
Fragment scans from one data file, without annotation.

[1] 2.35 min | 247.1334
247.1334; 100%
